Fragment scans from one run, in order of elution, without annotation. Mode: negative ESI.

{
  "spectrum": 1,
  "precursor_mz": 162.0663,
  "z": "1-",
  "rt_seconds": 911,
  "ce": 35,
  "Mz": [65.0132, 65.9971, 81.0445, 82.0398, 82.8792, 89.9243, 95.0601, 119.0489, 120.0555, 121.0393, 121.0508, 135.0440, 136.0504, 146.0346],
  "y": [7, 4, 6, 26, 3, 3, 9, 5, 11, 13, 100, 9, 24, 7]
}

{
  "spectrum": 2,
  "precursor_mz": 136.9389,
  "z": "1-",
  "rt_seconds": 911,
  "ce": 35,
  "Mz": [136.8616, 136.9389],
  "y": [1, 100]
}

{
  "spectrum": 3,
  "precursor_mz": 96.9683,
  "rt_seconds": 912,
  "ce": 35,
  "Mz": [79.9561],
  "y": [100]
}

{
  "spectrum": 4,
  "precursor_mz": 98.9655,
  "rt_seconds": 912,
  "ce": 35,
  "Mz": [81.9519, 81.9604, 98.9628],
  "y": [21, 3, 100]
}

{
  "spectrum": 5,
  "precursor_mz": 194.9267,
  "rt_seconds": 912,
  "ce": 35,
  "Mz": [96.9588, 136.9389, 194.9298],
  "y": [100, 34, 34]
}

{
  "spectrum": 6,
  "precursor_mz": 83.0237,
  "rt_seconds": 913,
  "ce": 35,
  "Mz": [56.0004, 65.0133, 68.0004, 83.0238],
  "y": [1, 1, 1, 100]
}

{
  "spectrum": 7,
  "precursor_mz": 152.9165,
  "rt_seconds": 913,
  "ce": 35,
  "Mz": [152.9166, 152.9532, 152.9699, 152.9825],
  "y": [100, 1, 1, 1]
}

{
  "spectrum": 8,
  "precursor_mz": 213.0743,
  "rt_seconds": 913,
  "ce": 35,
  "Mz": [63.9612, 64.9690, 65.9684, 92.0493, 93.0527, 136.0427, 137.0461, 141.0005, 142.0041, 147.0998, 149.1155, 156.0118, 157.0153, 213.0780],
  "y": [10, 20, 2, 3, 3, 3, 2, 4, 5, 7, 11, 1, 2, 100]
}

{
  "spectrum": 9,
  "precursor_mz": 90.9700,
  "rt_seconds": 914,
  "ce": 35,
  "Mz": [50.0024, 59.9661, 63.0258, 70.0814, 74.9895, 87.9707, 90.9701],
  "y": [4, 1, 1, 1, 8, 1, 100]
}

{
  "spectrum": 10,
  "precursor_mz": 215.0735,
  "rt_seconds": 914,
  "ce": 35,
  "Mz": [65.9569, 66.9648, 92.0492, 93.0526, 138.0385, 142.9962, 143.9996, 144.0080, 147.0997, 148.9608, 149.1154, 158.0073, 159.0107, 215.0734],
  "y": [10, 22, 3, 4, 3, 3, 4, 5, 8, 5, 13, 2, 2, 100]
}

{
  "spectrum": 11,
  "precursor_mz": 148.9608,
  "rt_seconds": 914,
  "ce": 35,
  "Mz": [59.8975, 61.0885, 69.0144, 74.9925, 75.9934, 95.0415, 106.0398, 148.9608],
  "y": [1, 1, 1, 57, 2, 1, 6, 100]
}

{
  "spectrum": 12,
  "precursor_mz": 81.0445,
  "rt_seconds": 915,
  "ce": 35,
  "Mz": [64.0180, 65.0133, 78.9578, 81.0446],
  "y": [3, 20, 1, 100]
}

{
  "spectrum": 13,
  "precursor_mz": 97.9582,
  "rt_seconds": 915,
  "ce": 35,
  "Mz": [80.9555, 81.9519, 97.9582],
  "y": [5, 1, 100]
}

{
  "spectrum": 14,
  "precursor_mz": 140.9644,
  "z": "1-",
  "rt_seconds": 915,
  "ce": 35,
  "Mz": [63.9612, 74.9925, 93.0334],
  "y": [13, 100, 4]
}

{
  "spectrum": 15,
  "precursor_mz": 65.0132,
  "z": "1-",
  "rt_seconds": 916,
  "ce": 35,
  "Mz": [64.0054, 64.9690, 65.0132],
  "y": [2, 1, 100]
}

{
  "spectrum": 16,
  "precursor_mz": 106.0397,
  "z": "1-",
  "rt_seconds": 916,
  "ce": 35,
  "Mz": [57.0583, 64.0180, 65.0133, 102.1403, 106.0398],
  "y": [1, 10, 16, 1, 100]
}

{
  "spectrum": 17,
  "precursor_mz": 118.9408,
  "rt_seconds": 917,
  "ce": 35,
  "Mz": [65.9972, 91.0289, 92.0128, 95.9510, 118.9409],
  "y": [1, 1, 1, 29, 100]
}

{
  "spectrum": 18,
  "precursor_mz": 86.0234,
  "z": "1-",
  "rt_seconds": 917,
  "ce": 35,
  "Mz": [58.8947, 69.0621, 72.0399, 72.0882, 86.0235],
  "y": [9, 9, 15, 14, 100]
}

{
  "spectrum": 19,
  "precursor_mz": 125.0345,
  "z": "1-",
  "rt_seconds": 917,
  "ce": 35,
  "Mz": [52.0199, 67.0290, 88.0944, 125.0344],
  "y": [60, 63, 55, 100]
}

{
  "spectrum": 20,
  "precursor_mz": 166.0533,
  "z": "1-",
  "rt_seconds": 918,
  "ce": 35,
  "Mz": [67.0289, 79.9560, 80.9639, 82.0398, 90.0086, 90.9005, 97.0395, 99.9766, 122.0317, 124.0504, 124.0870, 139.0500, 145.1409, 166.0534],
  "y": [1, 46, 3, 3, 1, 1, 3, 1, 1, 4, 1, 2, 1, 100]
}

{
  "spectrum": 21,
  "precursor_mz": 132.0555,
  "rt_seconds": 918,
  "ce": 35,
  "Mz": [52.9527, 62.9143, 64.0180, 65.0132, 67.0289, 74.9925, 81.0445, 81.0905, 87.1029, 90.0334, 91.0289, 92.9999, 105.0445, 132.0556],
  "y": [3, 3, 6, 16, 59, 10, 17, 3, 3, 4, 100, 8, 31, 90]
}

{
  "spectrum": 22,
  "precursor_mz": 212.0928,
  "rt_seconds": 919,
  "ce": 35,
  "Mz": [63.9612, 64.9690, 92.0493, 93.0332, 134.0269, 136.0427, 141.0005, 146.0964, 148.1121, 156.0115],
  "y": [44, 100, 26, 4, 4, 22, 40, 34, 54, 19]
}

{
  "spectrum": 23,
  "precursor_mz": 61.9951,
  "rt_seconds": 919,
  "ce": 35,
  "Mz": [61.9871, 61.9951],
  "y": [100, 27]
}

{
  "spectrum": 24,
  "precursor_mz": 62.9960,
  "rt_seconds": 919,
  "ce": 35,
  "Mz": [60.9919, 62.9961],
  "y": [1, 100]
}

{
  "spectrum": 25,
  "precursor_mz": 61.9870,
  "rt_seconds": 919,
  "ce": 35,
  "Mz": [61.9871, 61.9951],
  "y": [100, 27]
}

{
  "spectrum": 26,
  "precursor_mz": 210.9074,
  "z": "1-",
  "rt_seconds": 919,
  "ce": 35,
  "Mz": [63.9612, 64.9690, 92.0493, 134.0270, 136.0426, 136.9389, 138.9863, 141.0004, 146.0965, 148.1121, 152.9165, 156.0114, 170.9272, 210.9075],
  "y": [20, 35, 11, 2, 8, 64, 2, 18, 12, 23, 30, 8, 3, 100]
}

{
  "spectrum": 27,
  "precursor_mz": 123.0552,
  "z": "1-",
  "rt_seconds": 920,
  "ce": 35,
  "Mz": [58.0286, 60.9919, 64.0180, 65.0133, 75.9079, 79.0286, 79.0669, 81.0445, 82.0285, 82.0399, 96.0441, 123.0552],
  "y": [8, 5, 9, 10, 5, 6, 5, 62, 26, 7, 5, 100]
}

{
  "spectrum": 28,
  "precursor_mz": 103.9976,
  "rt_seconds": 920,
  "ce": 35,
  "Mz": [54.9435, 57.9191, 60.0078, 78.9161, 83.0531],
  "y": [7, 6, 100, 6, 5]
}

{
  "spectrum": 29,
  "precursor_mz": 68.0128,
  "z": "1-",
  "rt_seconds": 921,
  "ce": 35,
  "Mz": [50.0024, 65.9973, 68.0129],
  "y": [36, 3, 100]
}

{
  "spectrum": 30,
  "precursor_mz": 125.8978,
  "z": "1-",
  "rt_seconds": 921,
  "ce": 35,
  "Mz": [68.8813, 69.2706, 81.5895, 82.8464, 105.5662, 107.7161, 111.0062, 125.8988],
  "y": [3, 3, 3, 3, 3, 3, 3, 100]
}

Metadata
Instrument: Q Exactive
Latitude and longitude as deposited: 48.15 N, 123.01 W
Setting: Puget Sound seawater, 8 m depth, summer
Method: HILIC negative mode DDA
Dose: 90 nM
Material: marine particulate matter on filter
Time: 6 hours
Treatment: 13C7,15N-labelled homarine
Study: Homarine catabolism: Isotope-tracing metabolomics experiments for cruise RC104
